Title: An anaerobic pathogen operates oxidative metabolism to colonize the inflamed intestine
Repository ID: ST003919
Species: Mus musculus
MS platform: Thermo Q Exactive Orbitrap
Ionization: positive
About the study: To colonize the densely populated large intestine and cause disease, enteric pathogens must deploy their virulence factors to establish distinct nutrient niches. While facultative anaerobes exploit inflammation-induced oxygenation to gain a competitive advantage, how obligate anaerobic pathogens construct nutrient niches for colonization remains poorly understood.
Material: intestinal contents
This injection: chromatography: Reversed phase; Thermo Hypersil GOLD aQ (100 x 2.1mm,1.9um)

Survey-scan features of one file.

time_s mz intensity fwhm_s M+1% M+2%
698 74.096 1.8e6 2 6 -
698 74.096 1.6e6 1 6 -
699 480.278 3.0e6 4 29 6
699 462.267 8.3e5 7 - -
700 403.102 4.7e6 3 23 4
700 347.243 8.6e5 3 - -
700 85.085 7.9e5 4 - -
701 247.133 8.8e5 4 15 -
702 321.181 3.8e6 3 22 2
702 83.061 1.4e6 2 - -
703 118.086 2.1e6 7 - -
704 83.061 1.1e6 7 - -
705 309.087 2.1e6 4 20 -
705 74.096 1.1e6 2 - -
707 592.321 2.0e6 3 18 3
709 74.096 1.5e6 4 - -
711 83.061 1.1e6 1 - -
711 74.096 1.0e6 3 - -
711 118.086 2.3e6 2 - -
712 667.390 8.3e5 2 80 -
712 589.302 8.7e5 3 28 -
712 118.086 2.1e6 1 9 -
713 319.211 1.3e6 3 17 -
713 480.278 8.6e6 3 28 5
713 591.318 6.7e6 4 35 -
713 1031.590 2.9e6 2 62 20
713 498.288 2.3e6 3 29 6
713 538.281 2.0e6 4 29 6
713 336.238 1.4e6 3 19 -
713 462.267 1.1e6 3 - -
713 118.086 2.1e6 2 - -
713 406.295 1.1e6 2 23 -
715 118.086 2.1e6 4 - -
715 74.096 1.1e6 2 - -
719 74.096 1.2e6 4 - -
720 74.096 1.1e6 1 - -
721 83.061 1.2e6 3 - -
723 118.086 1.9e6 2 - -
723 74.096 1.2e6 3 - -
723 118.086 2.0e6 2 - -
723 467.287 2.0e6 2 25 6
725 83.061 1.4e6 4 - -
726 531.310 8.3e5 2 26 -
726 584.850 8.1e5 2 20 -
726 118.086 2.4e6 4 - -
726 591.318 1.2e6 3 43 -
727 83.061 1.8e6 5 - -
727 847.413 1.1e6 2 64 -
727 773.945 9.3e5 3 94 -
727 1048.617 1.4e6 4 - -
727 471.354 1.4e6 3 - -
727 847.664 1.2e6 2 - -
727 575.336 1.1e6 3 25 -
727 85.085 1.0e6 23 - -
727 133.329 9.2e5 5 - -
728 538.281 3.4e6 6 31 8
728 462.267 2.0e6 4 36 7
728 305.232 1.8e6 3 17 -
728 74.096 1.3e6 4 - -
728 1049.620 8.3e5 4 - -
730 118.086 1.9e6 1 - -
731 83.061 1.1e6 1 - -
732 118.086 2.1e6 3 - -
733 83.061 1.4e6 10 - -
733 591.318 6.5e6 3 36 6
733 363.195 3.7e6 3 19 4
733 233.132 1.1e6 3 12 6
733 385.177 9.9e5 3 17 5
734 897.030 1.3e6 3 89 -
735 595.349 1.3e6 3 36 7
735 589.303 2.4e6 2 36 -
736 118.086 1.9e6 4 - -
737 336.253 1.4e6 3 21 -
738 406.295 1.0e6 2 27 -
738 325.155 8.1e5 3 23 -
739 84.081 8.9e6 2 - -
741 747.413 1.1e6 3 82 -
741 532.294 2.0e6 2 27 6
741 549.321 1.1e6 2 26 4
742 363.195 3.2e6 3 17 4
742 385.177 9.4e5 3 16 4
742 233.132 1.0e6 3 9 5
743 118.086 2.0e6 7 - -
744 74.096 1.5e6 17 - -
744 382.186 1.0e6 3 23 -
747 496.273 1.8e6 3 28 5
747 83.061 1.5e6 7 - -
748 118.086 2.1e6 2 - -
748 536.265 1.7e6 4 - -
748 859.413 9.4e5 3 92 -
749 74.096 1.2e6 4 - -
749 118.086 2.0e6 3 - -
749 83.061 1.4e6 1 - -
753 118.086 2.0e6 2 - -
753 397.179 6.5e6 3 20 4
753 489.307 2.4e6 3 27 4
753 267.116 1.8e6 3 14 4
753 442.237 1.4e6 3 23 -
753 363.195 8.1e5 3 20 5
753 419.161 1.8e6 3 20 5
